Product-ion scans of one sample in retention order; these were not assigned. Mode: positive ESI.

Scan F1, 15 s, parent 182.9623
{98.9775, 3},{105.0032, 3},{116.9881, 15},{134.9987, 88},{144.9830, 10},{153.0093, 50},{162.9936, 100},{172.9778, 18}

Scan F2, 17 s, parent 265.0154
{81.0448, 4},{122.0711, 100},{144.0476, 25},{190.9884, 9},{200.9727, 13},{218.9835, 77},{241.9991, 6}

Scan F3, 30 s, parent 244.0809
{57.9992, 6},{70.0655, 7},{100.0755, 7},{165.9913, 6},{185.0430, 13},{190.1832, 6},{244.0812, 100}

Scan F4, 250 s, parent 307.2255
{69.0701, 6},{79.0545, 7},{81.0699, 15},{83.0492, 7},{91.0544, 7},{93.0698, 13},{95.0855, 13},{96.9838, 5},{105.0699, 8},{107.0851, 7},{109.0650, 7},{119.0857, 8},{123.0797, 8},{131.0856, 6},{135.1166, 6},{145.1011, 11},{165.1280, 5},{199.1470, 6},{249.8262, 7},{275.2000, 19},{275.7948, 5},{287.2965, 7},{307.2246, 100}

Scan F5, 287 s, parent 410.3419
{62.9896, 3},{85.0614, 4},{95.0853, 4},{96.8543, 3},{107.0861, 4},{147.1170, 4},{157.0131, 4},{157.1012, 10},{159.1174, 5},{393.2805, 5},{410.3468, 100}

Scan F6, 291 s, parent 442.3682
{51.9636, 6},{70.0814, 7},{81.0702, 10},{88.8763, 7},{95.0856, 13},{107.0854, 8},{145.1000, 9},{169.9003, 8},{175.9099, 7},{257.1562, 7},{442.3668, 100}

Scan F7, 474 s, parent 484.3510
{59.9324, 4},{135.8525, 4},{165.0889, 7},{321.2755, 51},{484.3573, 100}

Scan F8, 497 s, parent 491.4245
{81.0699, 50},{95.0854, 47},{107.0854, 50},{109.1006, 27},{119.0861, 31},{121.1011, 48},{145.1006, 28},{147.1164, 30},{149.1319, 42},{159.1170, 35},{341.2425, 100},{491.4234, 39}

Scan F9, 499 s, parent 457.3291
{72.0575, 7},{94.0660, 6},{95.0857, 13},{107.0493, 18},{107.0855, 11},{109.1011, 17},{123.1162, 6},{149.1325, 12},{239.2444, 7},{348.9822, 7},{351.2923, 9},{457.3239, 100}

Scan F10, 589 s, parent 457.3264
{50.0268, 3},{91.8649, 5},{104.9923, 100},{397.3054, 12},{457.3264, 67}

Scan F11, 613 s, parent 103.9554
{61.9617, 6},{62.9295, 100}

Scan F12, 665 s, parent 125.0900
{125.0608, 6},{125.0718, 13},{125.0821, 100},{125.0903, 68},{125.1067, 12}

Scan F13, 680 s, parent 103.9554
{53.5266, 2},{59.3409, 2},{62.9294, 100}

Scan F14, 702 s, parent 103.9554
{60.0811, 2},{62.9294, 100}

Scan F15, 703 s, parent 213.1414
{129.0476, 21},{143.0136, 6},{145.0422, 29},{195.1299, 17},{213.1415, 100}

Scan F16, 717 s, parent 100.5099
{57.9353, 31},{58.9431, 13},{59.0608, 9},{59.9307, 100},{72.9374, 24},{75.9456, 16},{88.0044, 2},{89.0020, 33},{90.9477, 12},{93.9559, 9},{98.0072, 18},{98.9612, 3}

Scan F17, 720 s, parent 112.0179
{70.9420, 100},{71.9404, 5},{88.0042, 6},{88.9523, 54},{89.0019, 50},{97.0094, 2},{98.0072, 27},{106.9628, 11}

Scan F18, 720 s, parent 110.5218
{72.9373, 5},{77.9989, 15},{87.0040, 100},{88.0042, 18},{90.9476, 2},{96.0092, 7},{97.0094, 7}

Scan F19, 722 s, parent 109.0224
{67.9352, 27},{68.9429, 2},{70.9420, 2},{72.9373, 8},{74.9978, 3},{77.0012, 11},{77.9989, 10},{86.0064, 78},{87.0040, 100},{88.9523, 2},{90.9476, 5},{95.0116, 7},{96.0092, 9}

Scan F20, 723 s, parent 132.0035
{62.9294, 15},{72.9373, 100},{73.0286, 3},{88.0042, 44},{89.0019, 19},{90.9032, 20},{90.9476, 50},{97.0095, 26},{98.0072, 9},{99.0032, 19},{108.9138, 3},{108.9582, 10},{113.9636, 59},{115.9639, 7},{116.9720, 2},{117.9595, 3},{121.9660, 13},{122.0191, 40}

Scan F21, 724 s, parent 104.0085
{60.9869, 6},{62.9294, 41},{78.9972, 16},{97.0076, 100},{99.0032, 7}

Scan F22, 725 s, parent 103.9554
{60.9869, 8},{62.9294, 37},{78.9972, 18},{97.0076, 100},{99.0032, 7}

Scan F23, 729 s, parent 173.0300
{90.9032, 8},{99.0031, 9},{122.0191, 55},{131.9296, 8},{131.9746, 7},{132.0034, 14},{149.9403, 27},{149.9847, 4},{150.0140, 100},{167.9507, 2}

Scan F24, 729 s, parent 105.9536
{60.9869, 6},{64.9276, 100},{64.9549, 4},{65.9255, 3},{78.9972, 16},{83.9574, 3},{97.0075, 79},{99.0032, 8}

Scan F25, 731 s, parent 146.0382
{55.9348, 3},{62.9293, 10},{63.9278, 5},{64.9275, 11},{97.0075, 14},{102.9897, 6},{105.9537, 6},{116.9506, 3},{118.9675, 19},{119.9752, 6},{121.9660, 30},{122.0191, 100},{122.9708, 22},{123.0159, 9},{123.0229, 74},{123.9642, 70},{124.0149, 32},{142.0256, 4}

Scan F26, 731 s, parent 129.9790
{70.9421, 9},{77.9989, 11},{86.0064, 5},{87.0040, 100},{88.9525, 13},{96.0093, 12},{97.0076, 11},{106.9632, 2},{111.9682, 7},{113.9636, 29},{120.0236, 3},{129.9789, 3}

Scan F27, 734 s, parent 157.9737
{55.9348, 4},{73.0944, 3},{78.9972, 9},{97.0076, 45},{102.0914, 3},{106.9919, 47},{111.9683, 7},{115.9640, 5},{116.9611, 5},{125.0024, 100},{129.9786, 4},{148.0188, 3}

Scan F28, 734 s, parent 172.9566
{90.9033, 7},{99.0033, 9},{104.0079, 2},{113.9640, 4},{122.0192, 54},{125.9617, 2},{131.9300, 9},{131.9743, 14},{132.0035, 18},{148.9770, 4},{149.9402, 21},{149.9854, 4},{150.0141, 100},{167.9514, 2}

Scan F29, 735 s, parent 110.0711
{68.9353, 4},{68.9429, 4},{72.9373, 3},{77.9989, 13},{87.0040, 100},{90.9475, 2},{96.0092, 10},{110.0712, 6}

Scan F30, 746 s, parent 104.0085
{58.0656, 9},{60.9869, 8},{62.9294, 7},{78.9971, 20},{97.0076, 100},{99.0033, 7}

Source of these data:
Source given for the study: environmental samples
Mass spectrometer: Q Exactive
Preparation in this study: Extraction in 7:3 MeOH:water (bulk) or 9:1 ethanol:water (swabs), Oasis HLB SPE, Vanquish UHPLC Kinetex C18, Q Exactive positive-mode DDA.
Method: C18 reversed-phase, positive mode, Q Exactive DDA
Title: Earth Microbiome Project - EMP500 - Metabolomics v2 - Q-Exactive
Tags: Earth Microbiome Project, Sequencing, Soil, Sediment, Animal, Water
